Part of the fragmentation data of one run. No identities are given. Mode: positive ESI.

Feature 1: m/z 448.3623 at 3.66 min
> 129.054 = 147
> 267.267 = 82
> 341.303 = 907
> 383.311 = 92
> 395.311 = 160
> 413.325 = 1000
> 431.335 = 535
> 448.360 = 346

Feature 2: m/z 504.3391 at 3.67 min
> 116.968 = 151
> 195.036 = 1000
> 504.337 = 66

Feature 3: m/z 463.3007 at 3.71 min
> 329.242 = 58
> 381.298 = 1000
> 403.285 = 268
> 463.295 = 379

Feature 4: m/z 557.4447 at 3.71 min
> 131.001 = 43
> 223.046 = 65
> 245.158 = 92
> 323.224 = 323
> 341.298 = 47
> 378.288 = 1000
> 415.271 = 109
> 557.440 = 710

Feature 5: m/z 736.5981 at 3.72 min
> 245.158 = 63
> 267.268 = 80
> 268.271 = 73
> 323.225 = 76
> 341.305 = 365
> 342.308 = 443
> 343.311 = 259
> 359.315 = 447
> 360.318 = 643
> 361.322 = 414
> 376.340 = 238
> 377.344 = 359
> 378.289 = 1000
> 378.346 = 260
> 415.271 = 55
> 557.441 = 960
> 557.939 = 51
> 736.594 = 164

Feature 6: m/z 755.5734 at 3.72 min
> 323.223 = 285
> 378.290 = 39
> 397.268 = 913
> 415.272 = 274
> 480.272 = 37
> 576.419 = 48
> 663.515 = 294
> 681.526 = 333
> 755.567 = 1000

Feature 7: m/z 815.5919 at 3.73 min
> 323.225 = 281
> 397.261 = 110
> 415.271 = 61
> 457.282 = 1000
> 663.523 = 102
> 681.530 = 130
> 755.567 = 379
> 815.588 = 733

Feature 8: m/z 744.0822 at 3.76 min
> 238.033 = 63
> 291.876 = 40
> 338.196 = 112
> 338.215 = 43
> 341.305 = 70
> 381.299 = 485
> 383.304 = 153
> 385.778 = 704
> 430.248 = 252
> 442.345 = 242
> 486.273 = 84
> 504.291 = 59
> 563.119 = 42
> 564.929 = 1000
> 565.438 = 56
> 696.523 = 62
> 708.601 = 258
> 726.598 = 63
> 744.076 = 64
> 744.093 = 48

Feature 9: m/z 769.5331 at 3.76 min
> 217.019 = 44
> 336.200 = 55
> 337.114 = 44
> 338.203 = 186
> 341.313 = 77
> 411.038 = 121
> 412.242 = 60
> 430.239 = 124
> 506.313 = 40
> 622.461 = 171
> 677.296 = 116
> 678.499 = 267
> 678.523 = 47
> 695.510 = 295
> 696.510 = 1000

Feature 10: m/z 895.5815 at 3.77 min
> 495.226 = 164
> 537.280 = 1000
> 690.555 = 43
> 895.583 = 943

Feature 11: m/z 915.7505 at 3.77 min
> 378.290 = 456
> 557.445 = 1000
> 557.948 = 44
> 736.601 = 237

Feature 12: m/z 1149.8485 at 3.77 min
> 681.536 = 42
> 755.568 = 175
> 791.547 = 1000
> 1149.848 = 112

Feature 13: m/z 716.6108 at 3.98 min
> 358.310 = 1000
> 381.299 = 271

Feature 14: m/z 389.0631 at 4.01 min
> 116.968 = 299
> 134.978 = 43
> 195.036 = 1000
> 371.054 = 169
> 389.063 = 59

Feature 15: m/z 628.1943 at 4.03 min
> 207.033 = 61
> 223.064 = 241
> 267.000 = 185
> 281.052 = 187
> 297.082 = 73
> 341.019 = 153
> 355.071 = 886
> 371.102 = 1000
> 429.088 = 146
> 445.121 = 265
> 593.158 = 75
> 611.168 = 55
> 628.195 = 506

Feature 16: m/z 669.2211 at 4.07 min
> 59.063 = 227
> 195.041 = 18
> 279.098 = 12
> 323.229 = 10
> 537.279 = 17
> 563.268 = 30
> 669.218 = 1000

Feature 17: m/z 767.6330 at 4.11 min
> 117.092 = 77
> 175.134 = 83
> 233.177 = 75
> 291.212 = 42
> 483.350 = 1000
> 573.394 = 49
> 750.604 = 354
> 767.633 = 701

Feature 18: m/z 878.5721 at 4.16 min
> 415.182 = 46
> 471.236 = 74
> 471.257 = 35
> 487.373 = 35
> 527.302 = 232
> 563.237 = 23
> 581.235 = 91
> 583.374 = 54
> 619.308 = 73
> 637.308 = 123
> 675.353 = 20
> 683.895 = 15
> 693.374 = 129
> 731.407 = 150
> 749.391 = 18
> 749.426 = 184
> 749.473 = 16
> 787.463 = 17
> 787.490 = 33
> 805.512 = 63
> 815.430 = 17
> 878.571 = 1000

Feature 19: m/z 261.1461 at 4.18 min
> 98.975 = 1000
> 99.979 = 322
> 100.980 = 54
> 140.001 = 396
> 141.007 = 191
> 142.038 = 106
> 158.996 = 328
> 159.031 = 158
> 159.999 = 376
> 160.034 = 155
> 178.041 = 48
> 201.017 = 76
> 201.056 = 152
> 201.068 = 114
> 201.090 = 114
> 220.058 = 106

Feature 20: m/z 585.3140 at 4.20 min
> 116.969 = 105
> 134.977 = 43
> 195.036 = 1000
> 585.314 = 109

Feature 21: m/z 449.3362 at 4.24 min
> 59.063 = 907
> 449.333 = 1000

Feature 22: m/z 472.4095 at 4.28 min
> 59.063 = 378
> 100.115 = 100
> 101.115 = 22
> 103.076 = 17
> 338.198 = 51
> 338.207 = 20
> 338.248 = 233
> 351.258 = 73
> 352.260 = 184
> 353.253 = 31
> 412.273 = 45
> 413.258 = 64
> 413.274 = 94
> 455.274 = 24
> 455.361 = 24
> 472.414 = 1000

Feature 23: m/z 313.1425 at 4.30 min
> 58.074 = 85
> 59.063 = 73
> 60.082 = 96
> 91.055 = 731
> 118.083 = 48
> 149.022 = 1000
> 205.086 = 170
> 257.243 = 48
> 259.953 = 120
> 267.109 = 73
> 295.084 = 102
> 296.109 = 128
> 296.181 = 128
> 296.195 = 153

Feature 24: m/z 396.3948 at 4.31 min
> 57.073 = 50
> 59.063 = 415
> 71.088 = 41
> 101.059 = 96
> 113.133 = 41
> 149.024 = 1000
> 249.080 = 112
> 261.144 = 124
> 309.041 = 80
> 336.327 = 65
> 379.212 = 436
> 396.394 = 283

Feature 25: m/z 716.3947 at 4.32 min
> 119.084 = 174
> 285.171 = 83
> 381.310 = 54
> 431.235 = 40
> 539.311 = 44
> 563.285 = 211
> 565.294 = 232
> 573.411 = 99
> 579.283 = 75
> 601.534 = 123
> 675.266 = 49
> 699.374 = 1000
> 699.536 = 149
> 716.400 = 721

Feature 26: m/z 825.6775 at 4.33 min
> 175.133 = 91
> 233.174 = 60
> 291.217 = 52
> 541.392 = 1000
> 808.653 = 318
> 825.671 = 728

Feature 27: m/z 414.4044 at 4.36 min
> 59.063 = 1000
> 88.075 = 134
> 100.114 = 66
> 146.871 = 80
> 232.981 = 336
> 233.988 = 113
> 271.165 = 87
> 293.008 = 245
> 293.996 = 41
> 294.011 = 186
> 301.148 = 41
> 302.145 = 193
> 312.025 = 61
> 317.311 = 42
> 337.338 = 73
> 397.298 = 158
> 397.331 = 63
> 414.405 = 437

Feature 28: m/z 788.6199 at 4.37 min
> 184.074 = 168
> 603.532 = 230
> 770.526 = 12
> 788.611 = 1000

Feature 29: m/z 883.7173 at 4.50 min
> 175.132 = 98
> 233.173 = 48
> 291.215 = 50
> 349.257 = 63
> 599.435 = 1000
> 866.687 = 331
> 883.718 = 879

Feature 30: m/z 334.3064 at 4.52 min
> 81.074 = 10
> 83.085 = 6
> 100.110 = 21
> 116.971 = 27
> 146.875 = 7
> 146.884 = 13
> 148.884 = 13
> 195.034 = 41
> 195.905 = 10
> 232.982 = 76
> 245.226 = 11
> 288.237 = 24
> 293.003 = 78
> 293.021 = 20
> 299.236 = 18
> 299.260 = 10
> 317.213 = 19
> 334.307 = 1000

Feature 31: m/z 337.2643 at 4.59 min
> 59.062 = 219
> 59.067 = 40
> 59.075 = 40
> 111.099 = 164
> 125.130 = 58
> 195.037 = 72
> 198.968 = 439
> 201.049 = 331
> 277.022 = 173
> 279.092 = 780
> 337.265 = 1000

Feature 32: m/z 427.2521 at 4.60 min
> 88.075 = 47
> 89.067 = 9
> 89.081 = 15
> 90.080 = 11
> 162.976 = 12
> 164.986 = 125
> 179.000 = 197
> 180.981 = 37
> 192.985 = 13
> 194.999 = 49
> 232.993 = 17
> 247.062 = 123
> 261.068 = 9
> 261.084 = 15
> 263.057 = 15
> 297.241 = 8
> 324.331 = 27
> 329.132 = 17
> 339.347 = 27
> 410.366 = 9
> 427.251 = 1000

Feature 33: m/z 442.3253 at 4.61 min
> 104.993 = 172
> 360.326 = 1000
> 442.320 = 376

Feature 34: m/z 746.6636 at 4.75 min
> 360.324 = 422
> 409.329 = 1000
> 746.660 = 303

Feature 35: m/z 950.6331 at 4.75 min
> 221.118 = 9
> 259.169 = 94
> 415.175 = 16
> 471.236 = 10
> 527.295 = 13
> 543.294 = 50
> 599.358 = 54
> 621.309 = 73
> 638.338 = 21
> 655.424 = 21
> 691.349 = 77
> 709.357 = 163
> 747.411 = 72
> 765.420 = 169
> 803.471 = 88
> 821.482 = 166
> 841.528 = 14
> 859.534 = 43
> 877.542 = 37
> 897.588 = 14
> 915.596 = 40
> 950.635 = 1000

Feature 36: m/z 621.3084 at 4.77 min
> 215.144 = 36
> 223.052 = 113
> 271.206 = 82
> 279.115 = 120
> 335.177 = 125
> 397.060 = 40
> 433.153 = 54
> 453.122 = 188
> 509.184 = 538
> 565.246 = 358
> 621.306 = 1000

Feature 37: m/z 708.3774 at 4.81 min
> 88.077 = 111
> 509.187 = 18
> 565.246 = 13
> 621.306 = 161
> 708.376 = 1000

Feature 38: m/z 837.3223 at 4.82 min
> 217.019 = 231
> 643.290 = 1000
> 837.317 = 861

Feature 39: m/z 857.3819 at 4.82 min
> 195.037 = 218
> 237.083 = 1000
> 672.507 = 350
> 857.385 = 447

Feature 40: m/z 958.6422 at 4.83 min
> 509.184 = 91
> 565.245 = 107
> 621.309 = 1000
> 958.640 = 405

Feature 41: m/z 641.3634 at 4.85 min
> 511.191 = 115
> 512.193 = 163
> 567.248 = 44
> 568.254 = 144
> 624.317 = 1000

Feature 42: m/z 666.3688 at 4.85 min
> 509.181 = 108
> 565.246 = 65
> 621.307 = 988
> 666.365 = 1000

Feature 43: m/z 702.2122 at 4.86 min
> 207.031 = 38
> 223.064 = 128
> 266.999 = 133
> 281.050 = 234
> 297.083 = 109
> 341.016 = 341
> 355.069 = 764
> 371.100 = 647
> 429.088 = 457
> 445.118 = 462
> 643.293 = 292
> 644.292 = 216
> 667.170 = 160
> 685.193 = 41
> 702.208 = 1000

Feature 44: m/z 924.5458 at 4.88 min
> 304.177 = 135
> 361.273 = 63
> 621.299 = 64
> 647.499 = 1000
> 697.507 = 44
> 837.439 = 62
> 907.522 = 170

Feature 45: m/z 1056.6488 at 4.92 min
> 509.186 = 40
> 565.247 = 73
> 621.309 = 1000
> 638.336 = 342
> 1056.645 = 138

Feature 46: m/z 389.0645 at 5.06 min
> 116.968 = 321
> 134.979 = 46
> 195.036 = 1000
> 371.055 = 171
> 389.065 = 45

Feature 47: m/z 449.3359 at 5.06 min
> 59.063 = 1000
> 114.950 = 113
> 116.056 = 176
> 116.965 = 51
> 195.038 = 229
> 254.999 = 373
> 260.809 = 76
> 372.985 = 316
> 408.349 = 47
> 431.021 = 534

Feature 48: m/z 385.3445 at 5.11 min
> 59.064 = 209
> 123.122 = 55
> 157.095 = 77
> 245.145 = 77
> 261.899 = 60
> 264.953 = 100
> 299.280 = 21
> 324.323 = 67
> 356.271 = 93
> 367.332 = 348
> 368.364 = 24
> 368.387 = 47
> 385.340 = 1000

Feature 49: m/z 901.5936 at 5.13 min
> 623.502 = 187
> 624.505 = 1000
> 884.533 = 179

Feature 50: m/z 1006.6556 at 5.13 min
> 259.174 = 29
> 321.131 = 29
> 365.947 = 25
> 487.196 = 26
> 599.315 = 45
> 624.501 = 77
> 653.256 = 96
> 663.471 = 30
> 691.303 = 71
> 709.326 = 137
> 747.376 = 40
> 765.385 = 133
> 803.425 = 43
> 803.447 = 44
> 821.427 = 58
> 821.456 = 32
> 899.629 = 28
> 921.498 = 41
> 943.431 = 30
> 944.466 = 175
> 946.487 = 42
> 1006.657 = 1000

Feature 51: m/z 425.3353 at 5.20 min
> 59.062 = 284
> 60.066 = 27
> 88.075 = 27
> 195.033 = 73
> 284.287 = 39
> 284.302 = 29
> 366.375 = 111
> 407.366 = 59
> 425.337 = 1000

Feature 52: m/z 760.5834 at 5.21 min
> 184.073 = 215
> 575.502 = 1000
> 760.581 = 894

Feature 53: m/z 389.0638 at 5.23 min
> 116.968 = 290
> 134.979 = 46
> 195.036 = 1000
> 371.055 = 188
> 389.065 = 59

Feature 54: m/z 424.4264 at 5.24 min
> 59.063 = 1000
> 89.061 = 49
> 133.085 = 60
> 149.025 = 130
> 195.040 = 52
> 239.148 = 107
> 239.165 = 102
> 365.346 = 72
> 366.366 = 72
> 389.383 = 56
> 407.340 = 76
> 407.381 = 57
> 424.425 = 741

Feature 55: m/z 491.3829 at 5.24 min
> 59.063 = 1000
> 100.113 = 59
> 101.114 = 79
> 195.035 = 129
> 456.359 = 141

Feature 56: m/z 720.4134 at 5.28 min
> 100.113 = 108
> 184.074 = 56
> 282.274 = 21
> 285.241 = 19
> 298.272 = 71
> 514.470 = 32
> 605.550 = 427
> 702.537 = 67
> 720.413 = 1000

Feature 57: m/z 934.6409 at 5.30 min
> 415.175 = 103
> 471.237 = 124
> 527.299 = 214
> 563.226 = 59
> 581.237 = 128
> 583.361 = 52
> 619.290 = 72
> 637.299 = 186
> 639.424 = 54
> 675.351 = 120
> 693.362 = 264
> 731.413 = 180
> 749.424 = 409
> 787.474 = 47
> 805.485 = 137
> 843.534 = 32
> 861.547 = 55
> 899.600 = 27
> 934.635 = 1000

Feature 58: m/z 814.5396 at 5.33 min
> 184.074 = 368
> 185.078 = 80
> 339.290 = 91
> 385.264 = 52
> 616.566 = 75
> 623.505 = 85
> 624.514 = 214
> 625.515 = 918
> 627.527 = 43
> 629.511 = 48
> 629.540 = 117
> 634.576 = 143
> 671.504 = 957
> 761.494 = 42
> 796.635 = 252
> 797.519 = 427
> 814.550 = 1000

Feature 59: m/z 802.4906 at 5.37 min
> 184.074 = 80
> 590.452 = 43
> 608.465 = 1000

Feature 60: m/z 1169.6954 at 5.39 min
> 195.038 = 77
> 253.090 = 419
> 975.667 = 1000

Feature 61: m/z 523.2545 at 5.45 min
> 107.045 = 14
> 107.053 = 54
> 117.071 = 14
> 131.085 = 165
> 147.081 = 48
> 159.020 = 99
> 159.030 = 16
> 159.081 = 323
> 175.132 = 17
> 195.033 = 55
> 195.043 = 37
> 213.132 = 76
> 215.086 = 86
> 296.296 = 158
> 404.312 = 210
> 505.263 = 29
> 517.663 = 89
> 523.258 = 1000

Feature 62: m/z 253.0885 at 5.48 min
> 59.063 = 332
> 116.968 = 671
> 134.980 = 43
> 195.036 = 1000
> 253.091 = 105

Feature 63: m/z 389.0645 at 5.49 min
> 116.969 = 275
> 134.979 = 58
> 195.037 = 1000
> 371.055 = 202
> 389.066 = 64

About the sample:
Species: Mus musculus
Strain: BTBR
Time: 36 weeks of age
Treatment: control diet
Material: sciatic nerve
Method: QTOF positive mode
Genotype: wild type
Title: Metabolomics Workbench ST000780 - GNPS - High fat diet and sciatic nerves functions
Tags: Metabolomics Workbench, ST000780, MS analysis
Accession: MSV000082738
